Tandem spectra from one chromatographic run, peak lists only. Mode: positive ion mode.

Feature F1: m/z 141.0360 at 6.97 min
<peaks>
peak 115.0537 999
peak 115.0624 182
peak 100.0719 57
peak 100.0806 26
</peaks>

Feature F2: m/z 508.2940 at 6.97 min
<peaks>
peak 368.9757 999
peak 288.2086 730
peak 278.1799 687
peak 295.1701 644
peak 275.0732 623
peak 419.1824 591
peak 379.1741 580
peak 408.3186 574
peak 245.2006 537
peak 426.2479 537
peak 381.1740 515
peak 438.3334 505
peak 409.1665 494
peak 490.3403 483
</peaks>

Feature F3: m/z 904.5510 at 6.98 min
<peaks>
peak 904.5488 999
peak 888.5328 126
peak 887.5262 125
peak 177.1078 66
peak 133.0905 56
peak 165.0954 46
peak 175.0974 35
peak 509.1307 29
peak 89.0643 28
peak 475.1033 28
peak 209.1208 27
peak 464.4602 27
peak 265.1626 25
peak 177.1181 22
</peaks>

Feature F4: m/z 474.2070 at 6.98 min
<peaks>
peak 207.0776 999
peak 309.2032 672
peak 149.0252 660
peak 257.1618 619
peak 112.1147 410
peak 100.0763 381
peak 417.0540 381
peak 144.0636 320
peak 214.1540 309
peak 280.1734 291
peak 247.0948 262
peak 155.1305 256
peak 238.1514 250
peak 341.0679 238
</peaks>

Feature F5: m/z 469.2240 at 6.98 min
<peaks>
peak 171.0912 999
peak 148.1297 856
peak 285.7578 751
peak 411.1823 714
peak 297.0579 706
peak 248.1431 616
peak 434.2417 616
peak 121.0337 501
peak 204.1167 406
peak 218.1156 398
peak 246.1124 383
peak 355.0864 368
peak 283.2105 361
peak 114.0889 338
</peaks>

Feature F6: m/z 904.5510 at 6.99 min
<peaks>
peak 904.5495 999
peak 887.5148 130
peak 133.0872 101
peak 165.0923 59
peak 888.5163 44
peak 265.1628 43
peak 888.5417 43
peak 209.1124 42
peak 87.0473 41
peak 486.2976 34
peak 89.0640 32
peak 89.0568 25
peak 175.1203 23
peak 896.4726 23
</peaks>

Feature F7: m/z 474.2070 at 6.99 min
<peaks>
peak 114.0972 999
peak 366.1624 690
peak 126.0567 646
peak 267.8713 639
peak 144.0694 597
peak 422.7314 577
peak 409.2135 495
peak 149.0206 484
peak 170.0795 453
peak 193.0483 453
peak 456.2761 453
peak 294.1989 422
peak 146.0845 392
peak 115.1015 371
</peaks>

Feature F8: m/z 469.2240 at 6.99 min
<peaks>
peak 469.2229 999
peak 430.3427 333
peak 228.1726 306
peak 440.3756 275
peak 275.1510 236
peak 311.1692 225
peak 100.1215 205
peak 112.1164 205
peak 429.3262 194
peak 233.0736 174
peak 300.1948 170
peak 196.1699 167
peak 299.1975 163
peak 416.1756 163
</peaks>

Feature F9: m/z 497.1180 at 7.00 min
<peaks>
peak 251.0935 999
peak 229.0437 601
peak 207.0649 344
peak 296.2456 288
peak 193.0473 265
peak 265.1086 242
peak 291.2153 191
peak 114.0904 185
peak 251.1056 180
peak 149.0257 177
peak 304.7620 144
peak 100.1119 115
peak 482.2733 109
peak 166.1271 105
</peaks>

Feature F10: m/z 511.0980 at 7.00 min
<peaks>
peak 229.0488 999
peak 265.1028 818
peak 453.1288 773
peak 511.1021 737
peak 364.2170 441
peak 207.0641 420
peak 254.2120 377
peak 482.3387 369
peak 320.2307 358
peak 230.0549 336
peak 165.1333 305
peak 112.1127 302
peak 201.1972 283
peak 435.1039 249
</peaks>

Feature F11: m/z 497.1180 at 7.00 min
<peaks>
peak 251.0950 999
peak 229.0469 446
peak 265.0998 371
peak 296.2459 344
peak 396.3430 333
peak 439.0975 330
peak 265.1136 308
peak 266.2189 265
peak 208.0735 233
peak 299.1773 195
peak 207.0648 168
peak 203.1126 167
peak 166.1221 160
peak 168.1436 160
</peaks>

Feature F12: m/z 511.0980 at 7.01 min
<peaks>
peak 229.0477 999
peak 265.1069 808
peak 453.1117 708
peak 295.1778 665
peak 114.0938 516
peak 203.1105 378
peak 258.1093 363
peak 265.0796 358
peak 459.7482 339
peak 435.1014 311
peak 439.1063 296
peak 112.1103 273
peak 207.0663 258
peak 189.0628 243
</peaks>

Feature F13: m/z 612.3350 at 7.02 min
<peaks>
peak 211.1135 999
peak 279.1733 172
peak 584.8529 87
peak 212.1125 77
peak 112.1132 65
peak 212.1223 60
peak 507.9023 53
peak 334.1822 53
peak 280.1756 43
peak 410.6681 42
peak 316.1833 41
peak 475.2359 39
peak 316.1710 36
peak 279.1902 35
</peaks>

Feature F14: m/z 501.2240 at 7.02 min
<peaks>
peak 203.0536 999
peak 321.1916 370
peak 492.7724 267
peak 484.2339 223
peak 331.1205 182
peak 329.1558 176
peak 135.0855 173
peak 225.0904 170
peak 283.1688 148
peak 384.1969 148
peak 430.7275 138
peak 95.0865 135
peak 159.1486 132
peak 403.0974 132
</peaks>

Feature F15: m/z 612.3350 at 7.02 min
<peaks>
peak 211.1138 999
peak 279.1745 178
peak 212.1152 125
peak 316.1706 67
peak 316.1814 58
peak 562.3835 51
peak 428.7130 46
peak 279.1903 45
peak 114.0914 38
peak 294.2051 37
peak 595.3915 36
peak 280.1768 36
peak 334.1811 35
peak 281.0481 33
</peaks>

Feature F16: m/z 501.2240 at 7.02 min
<peaks>
peak 203.0520 999
peak 183.0386 515
peak 112.1147 475
peak 331.1124 444
peak 225.0913 306
peak 323.2534 289
peak 445.2323 258
peak 114.0967 253
peak 279.1756 253
peak 207.0684 244
peak 325.2949 244
peak 456.3004 240
peak 403.1005 224
peak 321.1748 195
</peaks>

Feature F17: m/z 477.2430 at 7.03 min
<peaks>
peak 121.0661 999
peak 133.0891 268
peak 477.2461 266
peak 165.0930 205
peak 93.0745 167
peak 395.1928 165
peak 375.2161 142
peak 89.0598 131
peak 93.0685 127
peak 349.1834 121
peak 131.0695 117
peak 263.1555 108
peak 122.0652 104
peak 436.2014 90
</peaks>

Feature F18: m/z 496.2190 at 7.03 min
<peaks>
peak 439.1043 999
peak 490.3228 782
peak 114.0959 642
peak 265.1025 615
peak 265.1132 566
peak 215.0403 488
peak 114.0872 438
peak 483.7858 347
peak 369.1894 306
peak 434.3161 288
peak 378.3159 282
peak 251.0841 277
peak 150.0325 265
peak 333.1736 265
</peaks>

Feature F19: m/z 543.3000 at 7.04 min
<peaks>
peak 280.2037 999
peak 231.1005 864
peak 151.0990 708
peak 501.4244 689
peak 306.0495 640
peak 244.1476 601
peak 155.1332 543
peak 148.0461 534
peak 274.7753 514
peak 502.1323 514
peak 133.0859 475
peak 281.1941 466
peak 471.3242 446
peak 282.1289 437
</peaks>

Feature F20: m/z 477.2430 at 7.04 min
<peaks>
peak 121.0687 999
peak 121.0618 975
peak 89.0611 417
peak 147.0825 388
peak 397.3206 357
peak 177.1109 284
peak 396.2190 273
peak 395.2137 251
peak 122.0818 235
peak 133.0818 226
peak 144.0732 194
peak 265.0612 194
peak 459.3001 194
peak 226.1162 191
</peaks>

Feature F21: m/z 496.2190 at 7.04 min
<peaks>
peak 112.1149 999
peak 265.1091 506
peak 210.1571 487
peak 487.7627 468
peak 439.1053 394
peak 166.1309 340
peak 358.2389 321
peak 435.2899 321
peak 265.1219 314
peak 251.0961 295
peak 294.2439 295
peak 397.3169 295
peak 213.1980 282
peak 241.2368 282
</peaks>

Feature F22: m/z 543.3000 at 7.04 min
<peaks>
peak 384.2851 999
peak 400.2969 827
peak 177.1144 735
peak 133.0872 645
peak 457.1791 636
peak 229.0564 612
peak 503.2653 612
peak 461.3130 591
peak 349.1729 569
peak 508.4125 559
peak 280.2099 530
peak 89.0577 516
peak 333.7454 516
peak 483.3540 516
</peaks>

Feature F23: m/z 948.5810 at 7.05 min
<peaks>
peak 948.5737 999
peak 133.0896 92
peak 121.0659 84
peak 209.1157 70
peak 932.5576 57
peak 931.5627 55
peak 932.6420 46
peak 177.1170 43
peak 441.2763 42
peak 931.5295 42
peak 931.3369 34
peak 123.1217 32
peak 280.1828 31
peak 508.2917 31
</peaks>

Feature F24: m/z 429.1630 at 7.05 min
<peaks>
peak 348.1623 999
peak 205.0607 911
peak 112.1130 690
peak 270.0383 566
peak 100.1089 538
peak 100.1137 519
peak 149.0238 514
peak 281.1816 477
peak 207.0624 470
peak 339.1895 448
peak 157.0727 367
peak 189.0686 353
peak 388.1911 338
peak 142.1240 331
</peaks>

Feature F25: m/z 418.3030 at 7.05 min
<peaks>
peak 112.1121 999
peak 400.3246 667
peak 318.1998 160
peak 318.2168 139
peak 142.1200 123
peak 336.2207 103
peak 401.3208 102
peak 182.1609 99
peak 319.2029 99
peak 382.3172 99
peak 301.2136 77
peak 396.3566 73
peak 231.1732 72
peak 319.2384 67
</peaks>

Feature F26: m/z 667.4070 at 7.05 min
<peaks>
peak 339.1550 999
peak 642.3122 205
peak 337.1976 165
peak 504.2030 157
peak 472.2117 145
peak 121.0989 111
peak 556.3400 106
peak 521.0743 104
peak 423.2744 99
peak 603.4161 97
peak 649.2411 97
peak 337.1713 96
peak 461.1412 95
peak 565.2488 95
</peaks>

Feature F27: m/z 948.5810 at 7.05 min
<peaks>
peak 948.5842 999
peak 932.5617 154
peak 165.0935 111
peak 931.5350 79
peak 354.2247 66
peak 908.4370 57
peak 545.2264 46
peak 762.2000 46
peak 756.4593 45
peak 941.3273 45
peak 474.1527 44
peak 918.3984 44
peak 932.5300 41
peak 207.0975 40
</peaks>

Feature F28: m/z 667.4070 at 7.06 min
<peaks>
peak 353.1749 999
peak 339.1572 815
peak 337.1731 357
peak 603.2728 122
peak 242.1305 116
peak 569.0464 110
peak 385.1537 106
peak 556.2758 101
peak 476.2895 95
peak 229.0558 91
peak 567.8132 87
peak 206.0531 82
peak 442.2670 78
peak 576.3610 76
</peaks>

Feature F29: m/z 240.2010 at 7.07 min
<peaks>
peak 95.0849 999
peak 109.1014 715
peak 71.0853 277
peak 81.0699 275
peak 183.1769 265
peak 57.0691 226
peak 85.1034 218
peak 67.0550 167
peak 123.1202 150
peak 183.0833 147
peak 183.1685 122
peak 57.0744 118
peak 198.1042 109
peak 83.0859 103
</peaks>

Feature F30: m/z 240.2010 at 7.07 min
<peaks>
peak 95.0858 999
peak 109.1014 527
peak 183.1756 461
peak 85.1015 267
peak 57.0700 228
peak 81.0699 212
peak 67.0566 198
peak 71.0857 177
peak 123.1161 104
peak 97.1029 88
peak 110.1078 84
peak 198.1016 77
peak 83.0850 73
peak 183.0839 68
</peaks>

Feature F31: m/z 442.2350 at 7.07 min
<peaks>
peak 240.2326 999
peak 285.2906 143
peak 241.2353 110
peak 360.0091 55
peak 286.2946 28
peak 405.0677 24
</peaks>

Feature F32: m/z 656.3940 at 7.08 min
<peaks>
peak 445.2715 999
peak 446.2719 151
peak 206.0476 102
peak 240.2354 87
peak 447.2719 71
peak 307.2754 44
peak 656.3904 42
peak 241.2395 33
peak 285.2920 20
</peaks>

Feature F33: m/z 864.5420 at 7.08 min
<peaks>
peak 864.5424 999
peak 653.3979 223
peak 653.9020 199
peak 653.9296 135
peak 240.2359 107
peak 653.8825 99
peak 653.4242 91
peak 654.4020 77
peak 423.2879 51
peak 445.2695 49
peak 240.2253 47
peak 654.4200 26
peak 654.9055 23
peak 587.7605 22
</peaks>

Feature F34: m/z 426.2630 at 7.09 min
<peaks>
peak 241.2351 999
peak 240.2319 320
peak 242.2382 165
peak 243.2434 66
peak 112.1140 44
peak 184.1776 35
</peaks>

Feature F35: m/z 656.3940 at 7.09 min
<peaks>
peak 445.2718 999
peak 446.2793 125
peak 206.0468 112
peak 656.3986 107
peak 240.2308 102
peak 640.3649 83
peak 445.2457 67
peak 207.0590 58
peak 442.7674 54
peak 199.1116 42
peak 337.1864 42
peak 442.2643 40
peak 193.0527 40
peak 447.2567 34
</peaks>

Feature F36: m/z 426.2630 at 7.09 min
<peaks>
peak 241.2353 999
peak 240.2305 346
peak 242.2382 168
peak 325.1944 52
peak 114.0911 44
peak 183.1767 37
peak 132.1136 34
peak 385.1678 32
peak 242.2508 30
peak 100.1124 29
peak 339.1461 29
peak 311.2259 28
peak 189.0831 27
peak 365.6673 25
</peaks>

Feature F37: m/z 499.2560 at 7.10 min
<peaks>
peak 121.0649 999
peak 133.0872 536
peak 177.1123 431
peak 89.0586 395
peak 409.2734 287
peak 226.1227 280
peak 122.0675 255
peak 121.0706 251
peak 217.1203 247
peak 166.0882 239
peak 119.0941 219
peak 423.3451 215
peak 411.2102 212
peak 297.1995 196
</peaks>

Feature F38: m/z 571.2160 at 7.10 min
<peaks>
peak 313.1347 999
peak 367.1359 881
peak 467.1996 713
peak 467.1822 697
peak 281.1001 650
peak 381.1559 630
peak 399.1767 547
peak 399.1615 435
peak 227.0920 427
peak 485.2054 424
peak 367.1480 403
peak 387.1579 367
peak 494.7189 346
peak 535.2861 299
</peaks>

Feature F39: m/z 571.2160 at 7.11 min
<peaks>
peak 485.1999 999
peak 467.1852 805
peak 399.1619 604
peak 390.2156 565
peak 112.1155 525
peak 400.1624 525
peak 330.9245 445
peak 544.6486 417
peak 340.2820 388
peak 381.1517 384
peak 294.1378 377
peak 381.1390 372
peak 467.1969 361
peak 485.0778 337
</peaks>

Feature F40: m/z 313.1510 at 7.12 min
<peaks>
peak 267.1750 999
peak 227.1131 313
peak 197.0963 311
peak 211.1174 296
peak 189.0930 273
peak 227.1035 254
peak 183.0826 247
peak 175.0775 240
peak 211.1087 221
peak 207.1159 219
peak 199.1122 213
peak 214.0953 156
peak 223.1115 151
peak 213.0907 145
</peaks>

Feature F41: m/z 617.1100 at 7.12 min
<peaks>
peak 229.0497 999
peak 339.1712 254
peak 207.0639 222
peak 149.0223 137
peak 233.1765 126
peak 451.0964 114
peak 184.0875 88
peak 486.2401 84
peak 600.1156 84
peak 420.7368 83
peak 175.1328 82
peak 210.1517 81
peak 300.1861 80
peak 396.1044 73
</peaks>

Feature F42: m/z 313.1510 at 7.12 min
<peaks>
peak 267.1770 999
peak 227.1074 779
peak 197.0955 754
peak 209.1017 343
peak 211.1085 304
peak 211.1196 283
peak 181.1114 247
peak 268.1778 238
peak 199.1103 237
peak 285.1829 217
peak 214.0990 204
peak 193.1036 190
peak 213.0888 178
peak 198.1005 176
</peaks>

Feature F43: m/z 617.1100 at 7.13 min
<peaks>
peak 229.0464 999
peak 229.0584 428
peak 451.0974 264
peak 149.0235 250
peak 207.0592 250
peak 279.1481 203
peak 475.1895 184
peak 529.1132 172
peak 251.1290 165
peak 403.2188 163
peak 429.1101 146
peak 589.3084 134
peak 524.9185 127
peak 175.1344 125
</peaks>

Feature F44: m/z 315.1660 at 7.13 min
<peaks>
peak 227.1048 999
peak 297.1843 619
peak 209.0972 325
peak 241.1308 310
peak 197.0960 249
peak 239.1436 234
peak 225.1322 228
peak 211.1075 211
peak 299.1696 199
peak 85.0687 195
peak 228.1108 193
peak 279.1780 185
peak 241.1183 180
peak 159.0833 176
</peaks>

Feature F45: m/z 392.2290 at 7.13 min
<peaks>
peak 351.1562 999
peak 310.1814 177
peak 352.1583 176
peak 352.1710 55
</peaks>

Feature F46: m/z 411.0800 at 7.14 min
<peaks>
peak 149.0270 999
peak 353.0624 611
peak 189.0598 435
peak 189.0491 234
peak 394.2818 232
peak 311.0640 232
peak 114.0900 230
peak 263.0963 200
peak 309.1293 198
peak 371.2241 179
peak 114.0991 176
peak 390.3048 170
peak 268.0676 161
peak 117.1432 142
</peaks>

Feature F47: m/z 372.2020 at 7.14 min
<peaks>
peak 149.0238 999
peak 234.1455 976
peak 131.0865 827
peak 326.2161 781
peak 297.0496 712
peak 208.1499 701
peak 82.0710 631
peak 160.0641 563
peak 141.0765 551
peak 85.0635 494
peak 190.1311 471
peak 301.1494 471
peak 201.1688 459
peak 290.1615 425
</peaks>

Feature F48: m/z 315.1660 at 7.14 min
<peaks>
peak 227.1077 999
peak 209.0972 322
peak 297.1839 273
peak 315.1617 247
peak 225.1277 224
peak 197.1035 214
peak 211.1190 208
peak 197.0922 196
peak 159.0826 196
peak 213.1283 183
peak 211.1063 173
peak 199.1181 171
peak 241.1198 170
peak 121.1020 141
</peaks>

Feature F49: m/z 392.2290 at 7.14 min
<peaks>
peak 351.1561 999
peak 310.1804 187
peak 352.1595 179
peak 311.1883 28
peak 353.1700 22
</peaks>

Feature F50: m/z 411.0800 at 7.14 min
<peaks>
peak 149.0218 999
peak 394.2676 683
peak 353.0681 674
peak 149.0303 487
peak 371.2190 483
peak 309.2708 351
peak 397.2022 304
peak 256.0978 290
peak 291.1624 272
peak 193.1617 251
peak 239.0917 244
peak 162.1053 236
peak 312.1958 233
peak 228.1134 201
</peaks>

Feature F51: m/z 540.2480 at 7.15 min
<peaks>
peak 207.0805 999
peak 229.0632 894
peak 500.2122 894
peak 364.2620 592
peak 301.2284 581
peak 265.1127 569
peak 396.1028 569
peak 412.1951 546
peak 218.1632 523
peak 499.3250 511
peak 221.0617 464
peak 367.7841 453
peak 389.9834 441
peak 314.2049 430
</peaks>

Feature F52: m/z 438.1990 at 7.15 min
<peaks>
peak 394.2002 999
peak 395.2056 360
peak 394.2170 337
peak 211.1084 333
peak 397.1642 295
peak 228.0947 264
peak 392.2069 261
peak 321.2505 253
peak 114.0997 214
peak 293.1662 202
peak 201.0461 199
peak 420.2446 180
peak 270.1088 176
peak 333.1710 176
</peaks>

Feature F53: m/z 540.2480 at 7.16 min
<peaks>
peak 342.2484 999
peak 121.0681 891
peak 262.7422 712
peak 309.1125 699
peak 319.1405 699
peak 523.2653 638
peak 210.1512 637
peak 523.3381 624
peak 381.0689 587
peak 430.3404 587
peak 355.0861 562
peak 512.3652 500
peak 186.8821 487
peak 324.9814 487
</peaks>

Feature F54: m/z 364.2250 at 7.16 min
<peaks>
peak 212.1067 999
peak 294.1934 676
peak 243.2141 622
peak 243.2045 567
peak 208.0586 427
peak 212.1183 420
peak 119.0930 389
peak 323.1617 381
peak 265.1570 342
peak 185.0966 334
peak 138.1311 326
peak 251.1029 326
peak 234.1230 319
peak 236.0626 303
</peaks>

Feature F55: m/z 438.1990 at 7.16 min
<peaks>
peak 394.2017 999
peak 100.1165 646
peak 429.2561 496
peak 395.2145 451
peak 397.1600 428
peak 266.2202 383
peak 192.0704 376
peak 379.1433 376
peak 241.1166 300
peak 222.0779 293
peak 395.2008 278
peak 225.2003 270
peak 340.3720 270
peak 370.2249 270
</peaks>

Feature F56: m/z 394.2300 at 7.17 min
<peaks>
peak 353.1728 999
peak 112.1127 369
peak 354.1788 268
peak 377.2875 51
peak 335.1679 50
peak 311.1938 34
peak 198.1067 29
peak 189.0902 29
peak 277.1601 26
peak 305.1532 24
peak 312.1588 20
peak 335.1828 20
peak 196.1748 20
</peaks>

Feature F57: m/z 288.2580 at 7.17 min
<peaks>
peak 106.0851 999
peak 88.0824 381
peak 88.0748 341
peak 147.1282 220
peak 77.0445 192
peak 169.0998 170
peak 105.0704 160
peak 116.0702 141
peak 243.2098 130
peak 149.1305 126
peak 145.0979 108
peak 211.1202 108
peak 201.1705 103
peak 71.0884 101
</peaks>

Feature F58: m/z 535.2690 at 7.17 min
<peaks>
peak 422.2585 999
peak 495.2577 706
peak 385.7144 697
peak 280.1398 534
peak 258.1912 508
peak 309.0260 508
peak 517.2403 465
peak 490.9734 431
peak 149.0201 405
peak 324.2696 362
peak 496.1764 362
peak 303.2376 353
peak 133.0919 344
peak 293.1663 344
</peaks>

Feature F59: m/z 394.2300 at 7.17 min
<peaks>
peak 353.1705 999
peak 353.1828 532
peak 354.1763 263
peak 112.1112 108
peak 335.1696 90
peak 112.1203 74
peak 335.1511 61
peak 394.2339 55
peak 211.1198 34
peak 376.2721 32
peak 312.1973 31
peak 359.2205 27
peak 361.2594 26
peak 239.1549 24
</peaks>

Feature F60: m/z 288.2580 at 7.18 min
<peaks>
peak 106.0872 999
peak 88.0761 669
peak 106.0943 457
peak 159.1196 288
peak 95.0872 249
peak 119.0864 238
peak 187.1538 224
peak 161.1335 187
peak 243.2097 155
peak 70.0697 150
peak 71.0837 141
peak 135.1139 138
peak 123.1301 125
peak 133.1004 125
</peaks>

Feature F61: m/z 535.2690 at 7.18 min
<peaks>
peak 295.1619 999
peak 402.2121 947
peak 248.1166 779
peak 337.1897 752
peak 344.7103 700
peak 265.1104 688
peak 518.2555 662
peak 288.1289 649
peak 452.2534 649
peak 114.0960 623
peak 321.2370 584
peak 495.2715 558
peak 210.1496 545
peak 433.5090 532
</peaks>

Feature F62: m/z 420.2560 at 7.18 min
<peaks>
peak 240.2332 999
peak 338.2150 613
peak 350.2181 213
peak 337.2042 142
peak 405.2629 128
peak 268.1333 123
peak 278.1914 119
peak 360.2669 76
peak 307.1202 65
peak 339.2051 57
peak 282.1476 48
peak 222.1342 43
peak 364.2227 43
peak 256.1325 43
</peaks>

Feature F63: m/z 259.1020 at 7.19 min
<peaks>
peak 189.0912 999
peak 226.0973 544
peak 202.0990 508
peak 118.0293 436
peak 151.0776 389
peak 203.1051 359
peak 215.1145 355
peak 217.1214 335
peak 133.0332 299
peak 133.0259 296
peak 169.0746 280
peak 212.0860 269
peak 118.0219 261
peak 211.0767 233
</peaks>

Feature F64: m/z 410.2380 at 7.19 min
<peaks>
peak 282.1861 999
peak 310.1764 269
peak 109.0986 242
peak 351.1396 237
peak 338.8104 221
peak 369.1223 165
peak 369.1719 162
peak 231.0480 159
peak 197.0989 148
peak 291.1892 148
peak 370.2063 145
peak 189.0910 142
peak 109.0928 138
peak 223.1608 137
</peaks>

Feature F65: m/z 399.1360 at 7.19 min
<peaks>
peak 297.0979 999
peak 343.1028 982
peak 277.0822 753
peak 283.1675 753
peak 241.0954 386
peak 310.1520 373
peak 280.1748 366
peak 126.1274 355
peak 325.1060 353
peak 367.7342 333
peak 257.0875 326
peak 337.1588 315
peak 177.9572 313
peak 359.2068 313
</peaks>

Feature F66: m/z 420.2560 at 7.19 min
<peaks>
peak 240.2326 999
peak 338.2131 243
peak 339.2173 100
peak 268.1357 90
peak 405.2665 87
peak 337.2075 69
peak 350.2115 63
peak 278.1914 61
peak 293.1397 43
peak 360.2725 40
peak 278.1800 37
peak 282.1526 23
peak 257.1670 22
</peaks>

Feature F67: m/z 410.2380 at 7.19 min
<peaks>
peak 282.1838 999
peak 353.1748 764
peak 299.1522 591
peak 243.9519 546
peak 328.2059 411
peak 369.1552 406
peak 119.0503 372
peak 395.1974 363
peak 265.1800 340
peak 340.1859 308
peak 226.1263 302
peak 328.1822 282
peak 395.2142 282
peak 108.0853 263
</peaks>

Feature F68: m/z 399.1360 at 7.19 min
<peaks>
peak 283.0837 999
peak 193.0634 510
peak 297.0991 490
peak 337.1884 485
peak 319.1753 462
peak 255.1752 414
peak 163.0782 407
peak 126.1350 372
peak 269.0352 364
peak 353.1769 352
peak 314.0879 338
peak 343.1055 333
peak 277.0862 324
peak 100.1131 317
</peaks>

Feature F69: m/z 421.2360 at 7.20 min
<peaks>
peak 240.2337 999
peak 241.2318 98
peak 305.1552 39
peak 241.2411 36
peak 357.1646 25
peak 351.2182 23
</peaks>

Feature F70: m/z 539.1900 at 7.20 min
<peaks>
peak 301.1151 999
peak 261.0868 820
peak 315.1312 750
peak 247.0660 311
peak 247.0784 288
peak 217.0996 140
peak 302.1198 122
peak 121.0671 112
peak 262.0889 106
peak 504.2409 86
peak 447.6778 73
peak 248.0850 71
peak 316.1352 71
peak 515.2444 68
</peaks>

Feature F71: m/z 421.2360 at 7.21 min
<peaks>
peak 240.2327 999
peak 421.2310 121
peak 361.2010 65
peak 305.1446 64
peak 268.0882 51
peak 241.2343 49
peak 167.1206 35
peak 381.2129 35
peak 325.0321 33
peak 269.1364 32
peak 196.1741 30
peak 404.2485 29
peak 95.0868 28
peak 403.2515 28
</peaks>

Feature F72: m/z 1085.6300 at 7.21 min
<peaks>
peak 1053.6213 999
peak 369.1811 814
peak 1016.0364 611
peak 895.3295 465
peak 1025.6001 417
peak 922.4153 398
peak 647.1253 378
peak 1021.5436 378
peak 901.9133 359
peak 558.3825 349
peak 1033.6046 349
peak 721.3190 339
peak 1033.2258 330
peak 744.2169 272
</peaks>

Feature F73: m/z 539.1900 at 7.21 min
<peaks>
peak 315.1305 999
peak 261.0827 834
peak 301.1141 666
peak 247.0714 534
peak 301.1278 264
peak 217.0921 164
peak 262.0824 121
peak 316.1373 96
peak 406.3267 89
peak 424.7925 85
peak 522.2167 81
peak 191.0578 74
peak 493.1765 74
peak 81.0755 68
</peaks>

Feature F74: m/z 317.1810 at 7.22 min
<peaks>
peak 163.0756 999
peak 203.1075 500
peak 187.1115 423
peak 225.1277 314
peak 229.1229 221
peak 205.1230 175
peak 299.2024 141
peak 217.1248 133
peak 121.1017 113
peak 201.1259 112
peak 215.1398 99
peak 243.1400 98
peak 147.0817 87
peak 213.1275 86
</peaks>

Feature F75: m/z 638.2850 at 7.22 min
<peaks>
peak 155.0699 999
peak 259.1182 456
peak 241.1078 268
peak 345.1549 220
peak 69.0347 147
peak 277.1347 105
peak 173.0818 104
peak 449.2161 73
peak 327.1427 73
peak 363.1614 67
peak 156.0714 65
peak 346.1571 51
peak 431.1909 48
peak 364.1688 38
</peaks>

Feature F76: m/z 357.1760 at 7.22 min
<peaks>
peak 317.2131 999
peak 343.1940 224
peak 311.2016 121
peak 295.2406 110
peak 111.0842 109
peak 243.0395 109
peak 293.1980 102
peak 171.0795 100
peak 155.0841 72
peak 235.1001 72
peak 294.2959 71
peak 323.1904 65
peak 258.0594 61
peak 189.1262 58
</peaks>

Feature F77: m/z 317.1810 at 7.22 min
<peaks>
peak 163.0757 999
peak 187.1119 460
peak 203.1075 457
peak 225.1290 267
peak 229.1222 211
peak 205.1239 164
peak 243.1402 164
peak 197.0978 130
peak 121.1021 128
peak 217.1225 121
peak 299.2025 114
peak 201.1275 106
peak 215.1416 102
peak 173.1003 95
</peaks>

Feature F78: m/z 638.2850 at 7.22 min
<peaks>
peak 155.0707 999
peak 241.1072 354
peak 259.1174 319
peak 69.0332 128
peak 345.1566 109
peak 363.1624 77
peak 277.1318 67
peak 191.0943 63
peak 173.0791 61
peak 431.1908 59
peak 173.0887 49
peak 449.1995 45
peak 242.1136 45
peak 156.0741 39
</peaks>

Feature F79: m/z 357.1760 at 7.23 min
<peaks>
peak 317.2103 999
peak 317.1748 130
peak 217.1269 121
peak 187.1087 118
peak 215.1562 118
peak 299.2032 116
peak 195.0814 101
peak 121.0728 99
peak 225.0968 95
peak 311.2012 90
peak 233.9680 82
peak 243.1422 78
peak 317.2329 78
peak 339.2812 78
</peaks>

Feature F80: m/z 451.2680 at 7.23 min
<peaks>
peak 281.0988 999
peak 367.1356 541
peak 280.2093 480
peak 342.1540 219
peak 195.0585 158
peak 200.1222 131
peak 266.1153 102
peak 400.6672 100
peak 411.2122 97
peak 176.0862 91
peak 281.2052 86
peak 369.2203 83
peak 370.2285 83
peak 363.1813 81
</peaks>

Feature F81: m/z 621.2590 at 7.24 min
<peaks>
peak 155.0709 999
peak 621.2595 343
peak 69.0340 312
peak 173.0824 312
peak 259.1308 271
peak 207.0621 202
peak 241.1117 180
peak 592.9832 122
peak 149.0224 117
peak 562.1320 111
peak 251.1124 104
peak 535.1911 99
peak 477.3595 96
peak 345.1497 95
</peaks>

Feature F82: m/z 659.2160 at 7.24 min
<peaks>
peak 401.1191 999
peak 560.6918 824
peak 537.1369 773
peak 383.1017 664
peak 573.2010 645
peak 537.1161 575
peak 297.0647 473
peak 295.1591 369
peak 487.1674 369
peak 569.2922 363
peak 121.0308 338
peak 651.5265 314
peak 273.1227 308
peak 469.1479 295
</peaks>

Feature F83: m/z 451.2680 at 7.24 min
<peaks>
peak 281.1039 999
peak 367.1383 599
peak 195.0643 186
peak 403.8200 161
peak 411.1842 70
peak 365.1852 63
peak 280.2118 60
peak 289.0825 53
peak 127.0809 49
peak 89.0651 49
peak 227.1729 49
peak 235.1475 49
peak 375.1402 45
peak 211.1160 45
</peaks>

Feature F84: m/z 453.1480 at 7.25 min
<peaks>
peak 281.0995 999
peak 367.1364 457
peak 195.0628 321
peak 282.1017 77
peak 368.1399 56
peak 354.1915 52
peak 282.1124 30
peak 196.0651 21
</peaks>

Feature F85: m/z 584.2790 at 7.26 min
<peaks>
peak 544.1458 999
peak 543.1784 979
peak 538.3008 672
peak 543.1331 653
peak 543.2540 616
peak 298.1650 532
peak 349.1976 514
peak 435.1527 514
peak 549.4010 485
peak 285.2689 476
peak 229.0536 448
peak 543.8398 439
peak 440.2697 430
peak 567.2285 411
</peaks>

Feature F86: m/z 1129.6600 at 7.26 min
<peaks>
peak 92.0354 999
peak 801.2808 671
peak 334.2238 618
peak 968.4316 526
peak 969.4298 526
peak 1046.3500 487
peak 510.0961 460
peak 314.1806 421
peak 804.1654 394
peak 1113.2683 394
peak 1126.2803 394
peak 778.1083 368
peak 365.2029 355
peak 1049.3508 355
</peaks>

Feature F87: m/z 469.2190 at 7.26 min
<peaks>
peak 369.2295 999
peak 465.3226 957
peak 441.0480 648
peak 207.0729 585
peak 95.0844 584
peak 387.1735 574
peak 381.2143 521
peak 328.1689 489
peak 434.3271 478
peak 312.1362 467
peak 324.7254 467
peak 461.1287 457
peak 410.2259 446
peak 389.2121 425
</peaks>

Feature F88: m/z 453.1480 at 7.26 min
<peaks>
peak 281.0999 999
peak 367.1375 436
peak 195.0635 294
peak 354.1913 91
peak 282.1043 62
peak 368.1300 34
peak 196.0709 20
</peaks>

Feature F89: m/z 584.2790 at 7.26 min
<peaks>
peak 544.1627 999
peak 543.1451 691
peak 543.1630 431
peak 343.1672 350
peak 385.1189 334
peak 149.0259 281
peak 582.4070 277
peak 566.3754 264
peak 270.9599 216
peak 166.0975 212
peak 294.2243 192
peak 281.2048 187
peak 343.3492 187
peak 163.0741 183
</peaks>

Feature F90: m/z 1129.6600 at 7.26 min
<peaks>
peak 355.2041 999
peak 963.8287 837
peak 653.2928 676
peak 937.7375 661
peak 1081.0155 514
peak 597.2969 500
peak 969.4091 485
peak 1098.1571 455
peak 1067.2336 426
peak 1117.7539 426
peak 597.1952 411
peak 966.8651 411
peak 1119.4518 411
peak 715.2817 367
</peaks>

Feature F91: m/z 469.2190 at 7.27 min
<peaks>
peak 406.1797 999
peak 207.0654 948
peak 202.1005 908
peak 248.2262 839
peak 344.1625 839
peak 429.1241 826
peak 266.2118 813
peak 256.0984 758
peak 313.0951 705
peak 157.1226 677
peak 298.0626 610
peak 148.0804 582
peak 337.1132 582
peak 169.1050 569
</peaks>

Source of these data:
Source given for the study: cover crops
Study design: Root exudates of about 19 cover crop species were profiled by untapped LC-MS/MS in data-dependent acquisition mode. Each species has about three replicates, alongside pooled QC and blank samples. The design supports comparing exudate profiles between species.
Preparation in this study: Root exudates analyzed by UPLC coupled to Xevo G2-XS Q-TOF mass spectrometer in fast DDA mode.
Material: root exudate
Data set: CoverCrop RootExudates LCMS/MS DDA
Keywords: cover crops
Repository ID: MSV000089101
